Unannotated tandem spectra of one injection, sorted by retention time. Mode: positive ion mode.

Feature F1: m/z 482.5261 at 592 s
229.2693=3
240.2684=3
254.2805=10
255.2859=4
258.2807=3
281.2902=3
283.3000=3
344.7583=3
367.2081=3
402.1803=3
405.3077=3
442.3407=7
459.9549=3
466.4358=3
480.4344=4
480.5515=55
480.8143=3
482.5307=100

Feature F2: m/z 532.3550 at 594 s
111.0418=6
119.0439=6
121.1005=7
153.0940=7
210.1136=7
226.9501=14
260.2296=6
291.3125=6
314.7397=6
329.2441=6
378.3692=6
390.3506=8
422.7908=6
472.3335=6
519.3267=8
530.3785=12
530.5057=9
532.3619=100

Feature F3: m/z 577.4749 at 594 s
145.0607=7
153.8732=6
158.9660=10
226.9513=6
228.1349=7
239.9018=6
254.2888=6
266.0800=7
286.3032=7
311.8299=6
320.8994=6
370.0785=8
438.9897=9
482.5245=7
574.4604=9
574.8994=6
575.4277=12
577.4835=100

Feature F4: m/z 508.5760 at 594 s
166.8764=6
226.9549=5
254.2790=5
264.8250=6
268.1716=6
297.1470=4
306.8800=4
352.4062=5
364.3878=6
373.8787=4
381.7941=6
442.8597=4
443.4966=6
447.3569=5
447.8074=6
472.1321=5
492.5517=9
508.5792=100

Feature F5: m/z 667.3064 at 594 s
158.9624=49
362.9281=36
448.2624=31
465.2300=37
501.2290=32
502.2384=42
503.2424=100
521.2532=48
547.2307=69
552.2725=34
563.3011=46
565.2404=35
565.2783=50
580.3055=66
581.2985=40
607.2492=38
621.3099=32
650.3192=41

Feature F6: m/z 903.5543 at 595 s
226.9520=25
270.9976=11
460.2331=12
461.2314=12
462.2407=13
473.2368=14
515.2443=49
547.2671=11
575.2612=62
576.2705=22
577.2742=12
622.3281=11
635.8831=12
661.2974=65
662.3007=33
663.3075=27
871.5311=11
903.5622=100

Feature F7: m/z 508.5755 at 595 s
145.0987=6
182.8965=5
226.9558=8
264.8988=5
306.8999=7
312.3529=5
348.3667=5
376.8739=4
407.3372=8
410.2990=6
414.7943=7
444.8082=5
453.7729=5
453.8111=5
505.3137=5
505.4865=5
506.4164=5
508.5793=100

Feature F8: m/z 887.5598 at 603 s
226.9536=16
384.8640=9
410.4768=19
413.2625=16
415.2893=9
460.2254=9
476.7612=11
494.5663=43
495.2994=36
495.5659=13
496.3021=18
533.3803=10
594.2755=10
796.7797=11
827.5502=11
828.5599=12
884.7034=9
887.5699=100

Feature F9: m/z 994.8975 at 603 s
132.9892=7
242.1043=6
254.9489=6
278.1079=7
295.1667=6
399.2984=6
495.2990=8
518.3719=6
518.4507=6
522.5389=8
522.5969=100
523.5977=64
524.6077=14
572.7241=7
573.7820=6
724.9012=7
773.1846=6
994.9089=6

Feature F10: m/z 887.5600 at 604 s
195.0480=9
226.9489=10
271.7881=9
288.9339=9
362.1945=9
413.2662=26
494.5633=45
495.2955=69
495.3718=9
495.5737=14
496.3129=13
497.3064=12
542.1497=9
585.4161=10
827.5411=9
855.5214=11
885.5775=12
887.5681=100

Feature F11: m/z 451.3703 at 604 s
135.1162=7
160.0794=5
161.1842=7
282.9717=8
294.6984=8
334.0698=6
340.3415=6
369.2283=6
381.3308=5
413.2675=16
414.2797=10
414.3814=6
434.3556=7
449.2144=6
449.2861=5
449.7081=6
451.3741=100

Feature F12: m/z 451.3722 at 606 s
111.0771=5
157.0142=8
161.1031=7
176.9293=7
207.2091=6
227.1431=5
301.1461=6
313.1728=5
315.9580=5
331.1907=7
338.3474=6
382.3063=5
413.2702=10
414.2882=5
421.8732=6
449.2433=5
449.2770=5
451.3739=100

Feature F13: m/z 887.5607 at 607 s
226.9503=8
360.3312=11
361.3268=10
413.2752=8
414.2752=8
466.5249=8
494.5938=8
515.2438=10
548.4323=8
548.6281=10
555.3851=10
566.7846=10
810.5511=8
824.5139=9
828.5358=11
829.5577=14
885.6255=8
887.5649=100

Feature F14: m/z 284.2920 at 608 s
94.0591=2
116.9638=1
122.8412=1
135.1139=1
137.1411=1
145.9127=1
152.8500=2
175.1709=2
207.2266=2
225.0964=2
243.8853=1
245.8804=2
252.2802=1
266.2801=2
267.2788=1
281.1266=1
282.2807=3
284.2957=100

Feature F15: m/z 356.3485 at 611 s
139.1060=51
139.1483=58
141.9799=49
148.1042=56
184.8880=56
198.8944=56
202.1185=100
220.9477=54
256.8817=66
265.2621=61
288.9206=82
303.3111=54
312.1774=54
313.1171=57
314.1957=61
337.1546=67
338.3450=71
356.3488=70

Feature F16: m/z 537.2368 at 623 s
98.0145=9
158.9628=10
184.8853=16
284.3259=10
336.9272=17
349.2444=8
372.3249=9
381.0977=8
402.8071=9
402.8351=9
404.9310=9
408.8293=8
409.3240=20
493.5832=11
522.8970=9
535.4234=9
535.4589=10
537.2420=100

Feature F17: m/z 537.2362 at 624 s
106.9463=62
226.9576=49
243.9412=39
270.3214=49
273.1680=40
291.8593=44
296.3305=39
301.1742=40
320.8169=42
330.1273=40
400.8023=78
431.2420=41
467.3432=41
499.0421=47
499.4500=39
512.4185=39
534.3223=39
537.2361=100

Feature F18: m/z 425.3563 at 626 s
147.1172=4
183.0575=4
200.2072=4
233.0334=4
243.1738=4
272.0603=4
288.9252=9
331.3033=4
360.3235=3
366.3424=5
373.2546=4
381.0080=4
382.8868=4
386.2434=4
422.4297=4
423.3629=4
425.3582=100

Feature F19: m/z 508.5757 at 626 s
226.9547=7
256.2725=4
256.2964=4
268.2948=5
270.3093=4
284.3307=5
286.3092=7
302.1696=4
371.1598=6
419.9259=4
425.1052=4
439.1470=4
464.5502=8
489.8171=4
492.0882=4
505.3647=7
506.5610=9
508.5797=100

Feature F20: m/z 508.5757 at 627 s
184.8826=4
226.2446=3
226.9547=6
253.8792=3
256.2647=3
268.3027=4
282.3104=6
287.9858=4
306.9011=7
318.7917=4
320.0189=4
326.3376=4
360.3184=3
372.7823=3
430.2879=4
457.1462=3
505.8216=5
508.5823=100

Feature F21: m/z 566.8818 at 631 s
135.0535=11
137.0616=12
158.9623=63
182.1106=11
226.9518=87
262.2682=11
273.7500=12
294.9377=30
311.2561=10
362.9274=100
382.7851=12
393.9042=12
430.9181=49
498.8986=20
524.3397=12
549.4210=12
564.5505=16
564.6425=19

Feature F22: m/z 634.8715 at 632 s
158.9612=29
177.0512=23
203.1749=10
226.9496=100
237.0732=11
277.1822=10
301.2060=11
362.9234=51
430.9140=81
498.9041=14
524.8275=10
565.4391=12
566.8815=14
587.0439=10
593.3054=14
631.4402=13
632.5215=24
632.8882=9

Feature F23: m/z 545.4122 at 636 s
110.0999=5
154.0137=5
155.0603=5
158.9683=5
161.0479=6
171.0648=6
273.1713=5
371.8528=5
395.8589=5
413.3005=5
420.2771=5
421.3468=5
430.8288=5
435.3810=11
468.1008=6
512.8152=5
521.9055=6
545.4164=100

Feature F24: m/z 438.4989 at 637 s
149.9190=2
285.1088=2
288.9232=2
301.2195=2
302.1702=2
302.2198=2
304.9687=2
311.9316=2
312.1813=2
321.8662=2
363.3057=2
369.2861=2
386.6628=2
405.8211=2
415.0467=3
435.3743=3
436.3781=3
438.5033=100

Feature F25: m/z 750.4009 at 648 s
158.9624=9
193.1598=9
218.1104=9
226.9497=27
299.9220=9
333.2413=8
494.5779=10
548.2615=9
693.3422=10
695.3377=11
704.5182=9
709.3816=100
710.3841=60
711.3821=68
712.3739=19
729.4266=8
747.6959=9
747.8194=11

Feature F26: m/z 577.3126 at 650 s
90.9810=4
158.9611=7
303.2220=6
350.7085=4
434.2506=5
435.2598=8
442.8708=5
447.2148=5
464.5259=5
507.2766=14
508.2841=6
520.2435=4
535.2694=64
536.2756=18
537.2825=5
575.4126=7
575.5132=5
577.3193=100

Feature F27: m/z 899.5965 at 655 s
226.9498=54
492.2496=35
505.2276=42
515.2521=41
520.2458=79
521.2405=37
533.2591=31
535.2626=26
575.2698=100
576.2598=53
592.2558=29
606.2839=81
607.2823=46
621.3055=34
661.2953=70
689.2346=29
760.8199=36
843.5132=29

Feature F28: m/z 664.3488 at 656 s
226.9516=68
294.9353=16
306.8930=16
362.9248=100
363.9446=19
430.9094=47
456.8461=20
498.8927=21
535.2806=19
536.2736=35
577.3125=42
578.3044=26
624.8578=12
634.8730=14
661.4459=32
661.5157=16
661.8992=12
662.4386=31

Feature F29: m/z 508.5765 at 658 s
184.8937=3
219.0050=2
226.9481=3
239.1101=3
256.2974=8
282.3163=4
283.3271=3
284.2928=3
297.8061=3
392.6859=3
453.7760=2
480.5024=3
505.5537=3
506.3506=3
506.4098=3
506.5608=3
506.6104=3
508.5805=100

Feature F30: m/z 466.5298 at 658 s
184.8801=3
202.1527=4
214.2508=4
226.8680=3
226.9509=18
238.8855=5
242.2782=4
243.2853=8
284.8199=4
317.0532=5
352.8322=5
375.2538=4
442.1646=4
463.3680=3
463.4159=4
464.4493=4
464.5246=6
466.5352=100

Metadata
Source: Cyanobacteria
Mass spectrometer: maXis
Preparation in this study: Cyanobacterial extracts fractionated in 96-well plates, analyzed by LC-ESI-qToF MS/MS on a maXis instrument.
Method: LC-ESI-qToF MS/MS, maXis
Data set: Cyanobacteria
